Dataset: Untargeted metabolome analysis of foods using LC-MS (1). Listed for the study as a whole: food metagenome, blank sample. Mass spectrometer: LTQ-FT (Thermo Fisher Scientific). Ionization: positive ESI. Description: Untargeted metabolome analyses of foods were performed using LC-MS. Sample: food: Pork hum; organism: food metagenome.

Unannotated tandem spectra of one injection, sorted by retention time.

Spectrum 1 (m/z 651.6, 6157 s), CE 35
[577.6,999]
[595.3,397]
[369.3,257]
[351.3,184]
[633.6,98]
[311.3,80]
[588.1,71]
[323.7,52]
[535.4,44]
[423.1,30]
[309.2,28]
[584.6,25]
[559.7,21]
[397.3,20]
[507.3,20]
[431.5,19]
[464.4,18]
[570.6,17]
[604.9,17]
[327.4,17]
[223.0,16]
[245.2,16]
[265.2,15]
[373.3,11]

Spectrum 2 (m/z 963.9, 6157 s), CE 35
[625.5,999]
[642.9,181]
[889.9,146]
[373.3,85]
[371.6,19]
[651.3,19]
[429.3,19]
[666.0,19]
[626.2,14]
[646.1,14]
[469.7,13]
[411.3,12]

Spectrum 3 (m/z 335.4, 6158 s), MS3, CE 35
[235.0,999]
[221.2,399]
[152.1,353]
[195.1,352]
[317.4,339]
[251.1,188]

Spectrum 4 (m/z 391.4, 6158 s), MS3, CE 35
[335.3,999]
[317.3,169]
[291.3,74]
[195.2,48]
[263.5,27]
[164.8,24]
[267.6,15]

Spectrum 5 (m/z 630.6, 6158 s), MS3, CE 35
[612.6,999]
[556.4,362]
[538.6,150]
[520.8,134]
[518.7,116]
[500.7,115]
[313.5,114]
[275.1,113]
[621.7,112]
[316.3,95]
[273.6,94]
[494.8,93]
[435.4,81]
[422.5,73]
[386.8,72]
[462.7,71]
[516.8,70]
[594.6,69]
[421.3,62]
[397.2,59]
[506.6,58]
[575.7,54]
[257.3,54]
[546.6,50]
[198.0,46]
[526.4,45]
[239.3,42]
[314.3,41]
[277.3,40]
[502.9,38]
[420.0,38]
[353.5,34]
[519.8,29]
[384.6,24]
[214.4,22]
[336.2,22]

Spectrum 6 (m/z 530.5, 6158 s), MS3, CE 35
[438.3,999]
[512.4,791]
[456.7,474]
[474.6,471]
[188.1,282]
[317.6,263]
[404.2,214]
[190.0,204]
[364.5,196]
[374.5,159]
[420.5,157]
[140.3,155]
[389.2,149]
[338.4,149]
[446.8,146]
[418.4,143]
[450.6,118]
[310.6,111]
[299.9,106]
[345.3,104]
[431.6,103]
[354.3,97]
[286.4,90]
[419.6,90]
[369.4,88]
[466.8,84]
[402.4,78]
[494.2,78]
[352.2,65]
[234.0,57]
[280.1,55]
[339.3,50]
[472.8,49]
[191.2,49]
[302.4,38]
[314.5,30]

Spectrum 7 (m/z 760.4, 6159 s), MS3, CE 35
[747.3,999]
[503.8,634]
[440.5,501]
[743.0,440]
[629.3,208]

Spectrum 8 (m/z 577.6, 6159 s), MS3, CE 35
[325.4,999]
[343.5,93]
[423.5,76]
[365.3,68]
[437.4,64]
[559.7,57]
[361.4,54]
[311.3,50]
[561.7,29]
[362.9,21]
[265.6,18]
[248.9,18]
[420.0,10]

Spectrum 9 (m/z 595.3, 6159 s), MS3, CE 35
[166.6,999]
[577.5,355]
[279.9,208]

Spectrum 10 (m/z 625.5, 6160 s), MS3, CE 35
[373.3,999]
[390.9,271]
[413.9,262]
[389.4,88]
[371.3,48]
[198.4,18]

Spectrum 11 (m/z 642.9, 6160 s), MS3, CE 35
[307.5,999]
[262.7,532]

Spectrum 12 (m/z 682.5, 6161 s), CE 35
[629.6,999]
[489.4,655]
[633.5,464]
[317.4,441]
[611.6,414]
[336.1,402]
[529.3,354]
[389.5,316]
[373.5,310]
[387.3,279]
[471.8,269]
[475.5,240]
[335.4,228]
[663.7,227]
[612.4,223]
[647.5,223]
[650.3,216]
[597.5,216]
[369.2,212]
[635.9,199]
[594.1,198]
[585.5,195]
[565.6,194]
[646.4,191]
[613.5,166]
[547.5,154]
[651.0,151]
[310.4,144]
[331.4,141]
[447.0,140]
[623.7,132]
[319.1,127]
[543.6,126]
[295.2,118]
[664.8,118]
[649.3,114]

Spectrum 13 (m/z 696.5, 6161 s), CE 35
[612.6,999]
[630.6,916]
[530.5,850]
[529.5,838]
[629.6,460]
[611.5,454]
[490.5,332]
[271.0,318]
[489.5,245]
[512.5,136]
[528.8,117]
[511.7,105]
[527.8,104]
[427.3,96]
[472.4,96]
[547.5,78]
[514.5,62]
[354.3,58]
[679.6,58]
[471.5,54]
[515.6,54]
[544.5,50]
[647.5,50]
[593.7,47]
[516.5,45]
[253.2,43]
[626.7,40]
[680.5,40]
[594.5,40]
[335.3,38]
[531.3,35]
[441.4,34]
[538.6,33]
[419.4,32]
[478.6,29]
[440.5,29]

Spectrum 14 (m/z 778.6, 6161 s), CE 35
[760.5,999]
[759.6,112]
[703.7,38]
[577.0,27]
[628.7,27]
[445.6,24]
[521.3,23]
[529.7,23]
[335.6,22]
[740.1,21]
[606.5,20]
[743.2,20]
[611.7,19]
[652.8,19]
[741.5,17]
[735.2,17]
[616.4,15]
[665.4,13]
[605.7,12]
[418.4,11]
[425.1,10]

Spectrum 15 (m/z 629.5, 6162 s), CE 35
[611.5,999]
[555.5,98]
[383.4,68]
[515.6,63]
[513.4,62]
[593.6,57]
[529.6,48]
[519.6,42]
[537.6,35]
[401.5,26]
[601.7,21]
[335.3,20]
[497.5,20]
[501.4,19]
[499.5,19]
[277.1,18]
[517.5,18]
[489.5,18]
[503.7,17]
[457.4,17]
[247.2,15]
[385.5,14]
[459.2,13]
[554.6,13]
[475.5,13]
[575.5,13]
[365.5,12]
[437.5,12]
[369.5,11]
[315.3,11]
[583.6,11]
[425.3,11]
[509.4,11]
[241.3,11]
[351.4,11]
[573.5,11]

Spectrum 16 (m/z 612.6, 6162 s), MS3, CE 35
[556.5,999]
[520.2,598]
[348.5,489]
[594.8,426]
[537.3,386]
[395.1,382]
[519.4,348]
[183.4,225]
[557.2,215]
[280.4,155]
[568.4,147]
[337.5,145]
[492.5,125]
[336.4,120]
[368.6,113]
[412.3,112]
[436.2,109]
[538.6,105]
[293.7,98]
[576.6,93]
[265.2,91]
[439.6,88]
[421.2,87]
[428.2,83]
[298.2,68]
[502.5,65]
[232.4,56]
[316.1,51]
[501.2,45]
[244.4,22]

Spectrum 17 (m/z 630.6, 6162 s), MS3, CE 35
[612.6,999]
[384.5,196]
[537.5,179]
[602.5,118]
[277.3,102]
[259.5,84]
[548.5,78]
[317.7,76]
[400.9,70]
[538.7,64]
[208.2,61]
[556.3,60]
[227.0,59]
[353.5,54]
[520.8,50]
[514.4,49]
[258.1,48]
[593.8,47]
[366.5,47]
[499.3,46]
[367.6,44]
[257.1,42]
[492.7,39]
[242.2,37]
[280.1,36]
[500.5,35]
[546.6,32]
[458.8,31]
[493.4,30]
[528.3,30]
[502.6,30]
[202.3,23]
[382.5,23]
[223.2,19]
[352.2,17]
[476.6,17]

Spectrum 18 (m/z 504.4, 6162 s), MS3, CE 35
[445.4,999]
[489.3,745]
[446.4,413]
[490.4,331]
[459.4,251]
[460.4,248]
[431.3,213]
[432.3,131]
[444.7,102]
[430.4,85]
[504.5,55]
[486.5,34]
[474.9,29]
[429.2,26]
[461.5,23]
[351.4,13]

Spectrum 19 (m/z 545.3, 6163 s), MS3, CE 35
[491.4,999]
[503.4,359]
[490.3,280]
[492.4,253]
[485.4,211]
[472.3,197]
[517.4,154]
[473.3,152]
[486.5,93]
[504.4,70]
[474.5,66]
[444.5,46]
[487.5,39]
[518.5,38]
[431.3,34]
[501.6,22]
[530.4,20]
[545.4,20]
[458.5,16]
[499.6,16]
[493.0,13]
[527.4,13]
[528.4,11]
[286.2,10]

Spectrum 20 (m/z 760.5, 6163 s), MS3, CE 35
[629.8,999]
[489.8,486]

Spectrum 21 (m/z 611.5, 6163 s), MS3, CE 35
[555.6,999]
[519.4,442]
[593.7,416]
[537.7,322]
[501.4,272]
[557.8,196]
[425.6,183]
[457.4,170]
[437.4,162]
[293.4,152]
[335.4,145]
[527.3,136]
[385.3,134]
[467.7,132]
[575.5,130]
[439.4,129]
[423.6,121]
[283.0,120]
[371.0,110]
[435.4,98]
[485.6,87]
[395.3,87]
[445.7,85]
[361.4,85]
[269.2,82]
[509.4,77]
[273.1,72]
[231.5,70]
[449.3,69]
[419.4,68]
[592.6,66]
[417.6,63]
[487.4,60]
[310.6,58]
[389.4,56]
[365.6,56]

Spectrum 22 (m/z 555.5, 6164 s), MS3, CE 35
[537.5,999]
[519.7,205]
[399.3,155]
[463.8,145]
[395.7,140]
[429.2,128]
[413.3,99]
[423.7,74]
[457.6,67]
[357.1,57]
[371.5,56]
[291.3,56]
[313.3,49]
[208.3,29]
[435.5,27]
[171.1,22]

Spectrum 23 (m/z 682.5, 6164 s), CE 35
[529.4,999]
[629.8,854]
[585.6,704]
[663.6,610]
[665.6,591]
[601.4,444]
[664.8,430]
[571.7,378]
[539.5,348]
[321.8,337]
[632.6,309]
[486.4,295]
[587.3,278]
[426.5,268]
[633.5,260]
[611.4,250]
[520.2,249]
[445.7,225]
[489.6,224]
[547.5,215]
[597.7,200]
[435.5,194]
[296.1,186]
[581.5,183]
[383.6,176]
[423.5,176]
[480.3,172]
[368.2,169]
[337.5,169]
[387.0,166]
[637.1,165]
[649.5,152]
[628.8,144]
[603.6,142]
[575.6,140]
[560.3,138]

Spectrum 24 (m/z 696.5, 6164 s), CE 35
[529.4,999]
[611.5,851]
[629.5,774]
[612.6,552]
[630.5,515]
[530.6,482]
[489.4,373]
[271.0,161]
[511.4,130]
[490.5,120]
[647.5,120]
[471.5,97]
[515.5,77]
[547.4,67]
[512.6,65]
[679.4,54]
[678.4,52]
[548.5,51]
[335.3,47]
[594.6,46]
[507.3,46]
[427.2,38]
[527.5,35]
[501.3,34]
[516.5,33]
[665.5,33]
[409.3,32]
[518.6,32]
[666.7,30]
[628.5,29]
[503.5,28]
[648.5,28]
[472.4,28]
[407.3,25]
[517.5,24]
[367.3,23]

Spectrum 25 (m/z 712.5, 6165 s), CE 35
[645.6,999]
[627.6,971]
[277.3,837]
[295.3,820]
[530.6,583]
[351.3,574]
[535.3,538]
[333.3,489]
[612.6,437]
[523.4,416]
[553.5,406]
[461.5,398]
[630.5,345]
[517.3,340]
[241.2,333]
[663.5,300]
[693.6,288]
[455.5,238]
[369.3,237]
[681.4,235]
[447.6,231]
[531.5,225]
[355.4,224]
[423.5,211]
[259.2,193]
[694.8,184]
[544.5,171]
[491.6,165]
[249.3,160]
[425.4,158]
[662.4,151]
[265.2,149]
[613.7,142]
[532.3,142]
[631.5,135]
[405.5,134]

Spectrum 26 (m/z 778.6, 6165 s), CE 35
[760.3,999]
[335.3,56]
[629.4,51]
[689.9,33]
[633.6,30]
[543.8,27]
[529.7,22]
[467.6,22]
[594.2,17]
[457.6,13]
[679.5,12]
[761.0,11]

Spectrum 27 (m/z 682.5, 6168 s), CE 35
[529.4,999]
[615.7,636]
[609.7,606]
[373.2,514]
[664.4,483]
[489.5,437]
[435.5,393]
[425.5,380]
[367.3,362]
[629.6,351]
[369.1,332]
[371.0,280]
[309.4,268]
[387.4,260]
[352.3,256]
[571.6,230]
[646.6,214]
[405.5,186]
[457.0,180]
[650.4,179]
[277.4,165]
[648.1,158]
[665.3,138]
[585.6,136]
[403.4,122]
[557.4,114]
[231.1,97]
[573.1,92]
[652.0,85]
[234.8,80]
[430.5,77]
[451.3,73]
[488.3,65]
[444.9,60]
[432.4,42]

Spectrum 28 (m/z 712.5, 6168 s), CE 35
[277.3,999]
[645.6,915]
[627.6,796]
[295.3,704]
[351.4,699]
[612.5,661]
[630.5,479]
[530.4,471]
[535.5,393]
[663.4,368]
[369.4,359]
[631.6,342]
[694.4,285]
[613.6,283]
[693.6,269]
[507.3,267]
[533.5,224]
[259.2,216]
[515.5,214]
[545.4,207]
[293.2,192]
[644.4,183]
[490.5,181]
[489.4,163]
[241.2,163]
[529.5,155]
[333.3,153]
[681.7,149]
[531.5,124]
[279.3,123]
[425.3,117]
[563.5,113]
[433.3,113]
[648.3,108]
[243.2,106]
[423.4,105]

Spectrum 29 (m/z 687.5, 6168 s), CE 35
[391.3,999]
[335.3,764]
[547.5,672]
[573.5,670]
[587.5,495]
[588.5,409]
[670.7,300]
[375.4,290]
[548.6,268]
[669.5,240]
[392.3,223]
[561.5,205]
[574.7,186]
[337.5,144]
[336.4,126]
[603.5,121]
[575.8,115]
[562.4,111]
[559.4,111]
[353.2,95]
[393.4,94]
[409.4,68]
[251.4,61]
[671.5,57]
[479.7,54]
[565.2,47]
[641.6,44]
[315.3,44]
[569.8,40]
[543.6,40]
[235.0,38]
[589.6,37]
[645.0,37]
[394.5,35]
[467.6,34]
[480.7,33]

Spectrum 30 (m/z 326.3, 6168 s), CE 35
[309.4,999]
[308.4,492]
[247.2,122]
[265.3,83]
[149.3,29]
[163.0,16]
[256.1,15]
[158.0,11]
[214.8,11]
[283.1,10]
